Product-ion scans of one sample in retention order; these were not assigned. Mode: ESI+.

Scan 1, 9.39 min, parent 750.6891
strong (>30%): 453.3928 491.4076 561.4882 547.4731
medium (5-30%): 505.4243 451.3766 533.4551 479.4129 575.5054 477.3953 88.1125 507.4428 519.4400 465.3941 563.5026 493.4282 589.5181 535.4667 549.4891 463.3797
weak (<5%): 521.4606 263.2375 733.6435 467.4097 481.4131

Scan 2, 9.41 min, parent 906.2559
strong (>30%): 906.2546
medium (5-30%): 429.0844 604.5391 603.5431 870.7592 355.0721 577.5225 623.5103 285.2220 888.7351 311.2388 649.5151 871.7390 578.5247 341.0137
weak (<5%): 339.2916 601.5114 650.5406 650.5118 603.5192 221.0894 623.4902 281.0478 903.8235 624.4910 503.1083 624.5174 626.5117

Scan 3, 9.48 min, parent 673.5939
strong (>30%): 673.5907 369.3525
medium (5-30%): 367.3355 305.2446 149.1295
weak (<5%): 243.2135 175.1516 147.1134 217.1958 189.1568 135.1194 291.2253 273.2695 257.2263 95.0870 107.0818 287.2727 165.1764 161.1399 247.2458 207.2376

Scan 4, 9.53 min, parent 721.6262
strong (>30%): 721.6295
medium (5-30%): 577.5281 439.3846 465.3828 369.3436 577.5057 549.4713 465.4093
weak (<5%): 580.5391 59.0634 595.3557 580.5607 493.4258 580.5182 580.5964 467.4174 665.4171 451.2149 370.3479

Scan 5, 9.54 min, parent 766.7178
strong (>30%): 549.4781 521.4473 577.5099 467.4025 468.4120 469.4132 493.4178 495.4316 494.4274 520.4437 548.4762 466.3966 523.4640 492.4113 522.4579 576.5097
medium (5-30%): 465.3932 519.4425 547.4697 491.4086 749.6622 575.5046 551.4980 605.5343 550.4867
weak (<5%): 764.2322 579.5253

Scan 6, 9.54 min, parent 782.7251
strong (>30%): 184.0720 782.7267
medium (5-30%): 88.1123 599.4951 551.5007 780.0887 723.4872 780.1180
weak (<5%): 723.5657 495.4488

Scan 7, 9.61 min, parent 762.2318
strong (>30%): 184.0743 523.4717 551.5047
medium (5-30%): 523.4589 489.3889 467.4181 453.3958 762.2427 205.1623 760.1496 467.4023 184.0949

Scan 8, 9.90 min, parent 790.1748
strong (>30%): 551.5046 184.0706
medium (5-30%): 772.5785 756.5511 495.4420 537.5062 481.4265 755.6731 517.4110 185.0757 491.4038
weak (<5%): 601.5088 561.4854 509.4524 509.4843 205.1698 187.1707 491.4170 312.3321

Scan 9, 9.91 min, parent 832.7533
strong (>30%): 535.4691 561.4844 573.4865 815.7041
medium (5-30%): 547.4700 533.4556 587.5000 537.4830 575.4970 559.4722 601.5133 510.4583 574.4919 511.4628 589.5214 536.4740 545.4524 558.4537 563.4970 572.4735 509.4555 586.4938 538.4853
weak (<5%): 539.4911 797.7106 577.5089 576.5043 830.0608

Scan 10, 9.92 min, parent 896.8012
strong (>30%): 879.7376 599.5014 601.5130 597.4856 598.4912 575.4941 574.4913
medium (5-30%): 600.5079 573.4882 625.5110 603.5237 861.7313 596.4767 602.5245 577.5087 576.5085 624.5082 548.4771 623.4982 549.4819 651.5238 893.9031
weak (<5%): 650.5213 337.2733 547.4720 338.2754 622.4896 263.2345

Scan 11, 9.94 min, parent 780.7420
strong (>30%): 521.4562 481.4247 507.4411 535.4718 563.5032 509.4565 495.4410 577.5190
medium (5-30%): 549.4865 537.4890 493.4247 591.5338 523.4700 763.6766
weak (<5%): 778.2144 467.4109 479.4092 265.2518 565.5205 211.2041 225.2195 551.5050 239.2352 183.1739 95.0849 109.1006

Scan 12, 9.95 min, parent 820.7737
strong (>30%): 547.4658 575.4965 523.4656 521.4543 546.4601 524.4744 525.4780 574.4897 803.7034 522.4599 549.4827 577.5092
medium (5-30%): 548.4735 603.5267 545.4545 520.4437 785.6910 576.5060 573.4846 602.5217 551.4932 550.4880 519.4341 818.1136 262.2239
weak (<5%): 261.2188 263.2322 496.4462

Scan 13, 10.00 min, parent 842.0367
strong (>30%): 599.5049 88.1139 578.5297 184.0697
medium (5-30%): 523.4971 335.2010 575.5088 524.5035 89.1169 264.2629 495.4644 261.2144

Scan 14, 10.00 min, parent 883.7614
strong (>30%): 883.7561
medium (5-30%): 866.7231 562.4926 561.4874
weak (<5%): 586.4913 624.5098 588.5048 598.4874 564.5110 585.4874 587.5052 623.5018 597.4886 612.5012 536.4768 865.8254 848.7194 584.4756 590.5167 880.9438 535.4717 626.5181 337.2737 287.2368 563.5035 602.5248 589.5203 611.5016

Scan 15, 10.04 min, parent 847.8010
strong (>30%): 550.4922 576.5083 548.4771 602.5231 574.4916 549.4885 547.4728 575.5056 830.7321 573.4884
medium (5-30%): 601.5201 551.4985 552.4989 604.5375 812.7178
weak (<5%): 578.5191 845.0549 525.4792 263.2375 577.5161 524.4763 603.5415 572.4824 526.4837 264.2409 313.2745

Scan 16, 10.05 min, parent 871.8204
strong (>30%): 854.7315 576.5057 598.4915 574.4904 575.5032 573.4878 597.4882 600.5059
medium (5-30%): 572.4759 836.7231 599.5037 571.4724 261.2216 550.4927 602.5236 868.9785 626.5223 549.4893 262.2258 578.5229 313.2741
weak (<5%): 337.2735 548.4740 243.2110 601.5189 263.2375 314.2775 317.2470

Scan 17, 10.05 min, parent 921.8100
strong (>30%): 576.5071 904.7489 575.5048 600.5076 602.5230 624.5090 648.5096 599.5037 626.5222
medium (5-30%): 622.4946 574.4922 601.5190 623.5007 647.5070 573.4886 621.4878 650.5234 625.5206 886.7375 918.8275 339.2900 311.2350 313.2726 337.2755 649.5142
weak (<5%): 598.4944 340.2946 269.2263

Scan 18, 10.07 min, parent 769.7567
strong (>30%): 496.4445 524.4756 495.4406 552.5075 523.4721
medium (5-30%): 468.4127 580.5386 551.5042 467.4094 579.5338
weak (<5%): 211.2054 767.2506 239.2362

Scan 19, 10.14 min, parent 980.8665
strong (>30%): 980.8634
medium (5-30%): 963.7293 102.1285
weak (<5%): 963.6894 549.4842 927.7966 100.1134

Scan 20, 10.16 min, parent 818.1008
strong (>30%): 509.4601 784.5793 184.0695 537.4825
medium (5-30%): 523.4579 521.4385 800.5782 545.4643 551.5151 547.4687 521.4707

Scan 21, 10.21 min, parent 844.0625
strong (>30%): 601.5239 587.4990 825.7420 575.4871 573.4879 561.4553 574.4977 547.4604 545.4774
medium (5-30%): 599.4993 825.6735 549.5082 184.0766 288.2310 826.8298 149.1325

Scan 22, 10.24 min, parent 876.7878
strong (>30%): 876.7856
medium (5-30%): 577.5105 578.5154 603.5207 602.5159 579.5203 576.5031 859.7581 601.5092 575.4977
weak (<5%): 580.5220 604.5322 581.5303 605.5379 600.5001 841.7492 574.4870 263.2343

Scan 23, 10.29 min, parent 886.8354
strong (>30%): 589.5175 587.5024 601.5176 599.5035 869.7593
medium (5-30%): 591.5335 851.7448
weak (<5%): 615.5313 603.5330 263.2368 573.4858 627.5370 563.5026 883.9580 613.5131 575.5028 337.2730 339.2899 561.4849 261.2208 327.2896 265.2532 245.2275

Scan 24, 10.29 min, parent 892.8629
strong (>30%): 88.1129 577.5177
medium (5-30%): 575.5011 549.4924
weak (<5%): 589.5166 262.2526 619.5218 601.5220 612.5042 612.6171 587.5012 605.5435 610.4822 889.9046 577.5573 593.5167 624.4979 612.5904 875.7635 874.8605 636.6209

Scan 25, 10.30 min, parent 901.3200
strong (>30%): 601.5170 602.5206 603.5309 604.5357 901.3160 884.7642
medium (5-30%): 883.7708 627.5262 600.5052 596.8584 578.5194 579.5270 577.5150 605.5422 599.5001 628.5329 576.5051 626.5209 597.8640 612.8868 606.5432 575.5040 580.5294 866.7612 613.8976
weak (<5%): 550.4953 339.2924 551.4911

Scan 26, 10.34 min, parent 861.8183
strong (>30%): 564.5082 562.4905 588.5060 602.5214 563.5039 604.5396 576.5063 561.4866 587.5032 844.7501
medium (5-30%): 601.5165 566.5211 575.5028 574.4927 603.5353 578.5244 590.5259 565.5204 573.4929 538.4935 843.8398 560.4751 537.4861 826.7409 589.5218 339.2911 616.5412
weak (<5%): 340.2922

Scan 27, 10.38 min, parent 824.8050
strong (>30%): 551.4983 550.4900 525.4791 579.5279 524.4764 578.5208
medium (5-30%): 523.4695 552.5054 553.5104 549.4865 577.5165 522.4587
weak (<5%): 495.4401 607.5662 549.5213 807.7369

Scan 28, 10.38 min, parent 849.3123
strong (>30%): 575.5031 576.5070 551.5034 552.5067 549.4882 550.4915
medium (5-30%): 578.5222 577.5192 604.5390 603.5355 832.7480 548.4755
weak (<5%): 547.4721 847.0610 313.2735 263.2369 239.2363 814.7360 265.2520 831.7444 264.2397 574.6732

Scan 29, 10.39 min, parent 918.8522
strong (>30%): 918.8494 613.8937 614.8968
medium (5-30%): 88.1124 612.8878
weak (<5%): 615.8971 858.7803 614.6198 611.9484

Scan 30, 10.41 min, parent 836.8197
strong (>30%): 563.5018 537.4864 577.5176
medium (5-30%): 549.4874 591.5344 551.5021 565.5182
weak (<5%): 819.7437 535.4711 834.0925 523.4714 265.2512 239.2362 561.7080 313.2738

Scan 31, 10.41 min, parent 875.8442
strong (>30%): 602.5200 576.5040 578.5190 601.5160 575.5006 577.5156 858.7606
medium (5-30%): 604.5327 603.5373 840.7515 263.2363 872.9958 313.2731
weak (<5%): 574.4899 264.2398 265.2519 339.2882 245.2259 239.2364 314.2769 340.2916 266.2553 573.4860 552.5048 600.5992 319.2623 337.2734 574.6705

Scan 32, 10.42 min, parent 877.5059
strong (>30%): 578.5176 577.5119 603.5258 604.5302 579.5253 580.5280 576.5065 602.5222
medium (5-30%): 860.7670 575.5051 601.5177 605.5353
weak (<5%): 606.5446 874.9938 859.7647 842.7549 264.2400 265.2481 263.2355 266.2556

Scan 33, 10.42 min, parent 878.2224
strong (>30%): 578.5172 603.5242 577.5105 604.5295 579.5231 580.5285 576.5062 602.5220
medium (5-30%): 860.7724 605.5393 575.5048
weak (<5%): 606.5513 601.5132 264.2400 581.5257 861.7873 842.7653 263.2368 265.2447 314.2736 266.2498 601.5404

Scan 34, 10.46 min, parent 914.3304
strong (>30%): 914.3275
medium (5-30%): 610.8725 609.8680 611.8805 612.8885 592.5426 613.8909
weak (<5%): 897.8022 617.5543 591.5405 615.5340 593.5388 896.8660 895.8732 601.5135 896.7850 608.8621 614.5237 603.5392 615.5558 593.5605 626.5158 613.5138 627.5188 632.6162 627.5397 615.6130 607.8549

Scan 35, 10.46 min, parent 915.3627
strong (>30%): 610.8730 611.8793 612.8812
medium (5-30%): 613.8942 609.8665
weak (<5%): 896.8656 616.5453 618.5538 615.5310 617.5563 602.5222 592.5463 609.9235 912.3915 593.5413 632.6432 897.7809 614.9050 898.7886 608.8881 593.5705 591.5238 642.5478

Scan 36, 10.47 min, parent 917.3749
strong (>30%): 612.8867 613.8931
medium (5-30%): 611.8793
weak (<5%): 614.8953 914.4164

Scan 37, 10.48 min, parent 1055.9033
strong (>30%): 785.6065 1055.8954 757.6155
medium (5-30%): 477.2524 533.3212 421.1937 405.2673
weak (<5%): 391.2802 349.2186 431.2557 184.0738 575.5221 533.3814 449.2708 375.2022 995.7163 421.2171 196.1478 757.6827 461.3336

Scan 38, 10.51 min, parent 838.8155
strong (>30%): 565.5155 551.4967 579.5289
medium (5-30%): 564.5071 537.4882 538.4918 539.4948 593.5469 578.5185 523.4731 563.5039 553.5103 552.5087 581.5381
weak (<5%): 550.4910 580.5356 567.5351 524.4815 592.5415 536.4806 566.5248 313.2745 525.4691 577.5142 525.4896 239.2351 539.5220 549.4867

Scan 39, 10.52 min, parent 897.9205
strong (>30%): 88.1127 867.7576 552.5181 600.5093
medium (5-30%): 345.2838 555.5133 615.5308 278.2852 627.5205 598.4975 591.5515 577.5180 576.4975 575.5016 603.5425 553.4963 880.7476 879.7654 867.7841

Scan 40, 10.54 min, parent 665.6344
strong (>30%): 370.3543 369.3521
weak (<5%): 368.3376 161.1318 367.3342 147.1160 135.1158 259.2425 243.2100 175.1468 648.5827 288.2782 368.1831 162.1355 149.1330 287.2755 244.2147 257.2234 203.1777

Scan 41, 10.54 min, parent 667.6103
strong (>30%): 370.3546 369.3520
medium (5-30%): 371.3557 372.3618
weak (<5%): 161.1314 147.1169 369.1742 243.2072 135.1170 149.1337 203.1771 175.1491 368.3425 257.2221 244.2133 370.2520 650.6235 133.0999 163.1472 219.2108 176.1489 274.2644 162.1367 215.1807 148.1193 123.1152 247.2361

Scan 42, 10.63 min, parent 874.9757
strong (>30%): 601.5215 575.5042 577.5182
medium (5-30%): 857.7549 603.5375
weak (<5%): 263.2365 576.5089 872.0088 589.5317 239.2365 599.5939 313.2751 265.2567 839.7510 339.2832

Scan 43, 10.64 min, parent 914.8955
strong (>30%): 593.5494 896.8808 591.5368 897.7915 615.5354 627.5349 601.5215
medium (5-30%): 617.5506 613.5265 603.5352 641.5490 605.5514 565.5206 614.6234 264.2694 287.2369 629.5541 634.6508 327.2901 341.3048 599.5073 619.5670 269.2277
weak (<5%): 632.6383 203.1799 630.6238 879.7911 575.4950

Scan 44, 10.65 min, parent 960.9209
strong (>30%): 102.1281 88.1131
medium (5-30%): 925.7960 943.8158 673.5012

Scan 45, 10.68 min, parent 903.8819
strong (>30%): 604.5372 602.5229 603.5344 606.5533 601.5189 605.5505
medium (5-30%): 886.7959 630.5541 578.5225 629.5507 580.5383 577.5186 868.7855
weak (<5%): 576.5076 900.9323 579.5355 608.5674 339.2888 575.5035 263.2363 265.2518 341.3040 340.2939 607.5681 632.5689 266.2554 342.3083 264.2397

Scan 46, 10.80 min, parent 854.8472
strong (>30%): 581.5405 580.5381 553.5092 552.5056
medium (5-30%): 579.5333 551.5040 609.5711
weak (<5%): 608.5683 607.5665 524.4739 852.1309 525.4816

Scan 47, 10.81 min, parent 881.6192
strong (>30%): 580.5322 608.5630 607.5581 579.5267 581.5404 582.5432 578.5222 606.5535
medium (5-30%): 552.5063 551.5026 577.5156 605.5485
weak (<5%): 864.7996 879.0182 553.5098

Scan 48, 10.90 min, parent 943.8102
strong (>30%): 943.8208 737.6454
medium (5-30%): 673.5192 645.5261
weak (<5%): 622.5909 441.3715 617.4573 175.0752 926.8202 621.5867 415.3632 601.5145 602.5125 589.4669 235.0965 379.2276 646.5930 487.3822 561.4026 643.5756 543.4471 644.5715 629.5364 926.8512

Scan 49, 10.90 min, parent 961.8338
strong (>30%): 961.8212
medium (5-30%): 738.6415 944.8115
weak (<5%): 737.6456 674.5281 646.5281 926.7898 645.5211 673.5208 415.3510

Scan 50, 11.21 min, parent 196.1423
strong (>30%): 113.9507 154.9770 196.1449 112.0514 154.0973
medium (5-30%): 161.1046 71.9409 69.9627 131.9571 179.1041 179.1197
weak (<5%): 109.0409 54.9411 69.9723 58.0734

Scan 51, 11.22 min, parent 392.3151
strong (>30%): 149.0220 150.0257
medium (5-30%): 167.0326 280.1630 168.0353
weak (<5%): 279.1580 71.0867 57.0730 262.1528 121.0285 113.1316 72.0905

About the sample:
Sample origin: Homo sapiens
Material: plasma
Title: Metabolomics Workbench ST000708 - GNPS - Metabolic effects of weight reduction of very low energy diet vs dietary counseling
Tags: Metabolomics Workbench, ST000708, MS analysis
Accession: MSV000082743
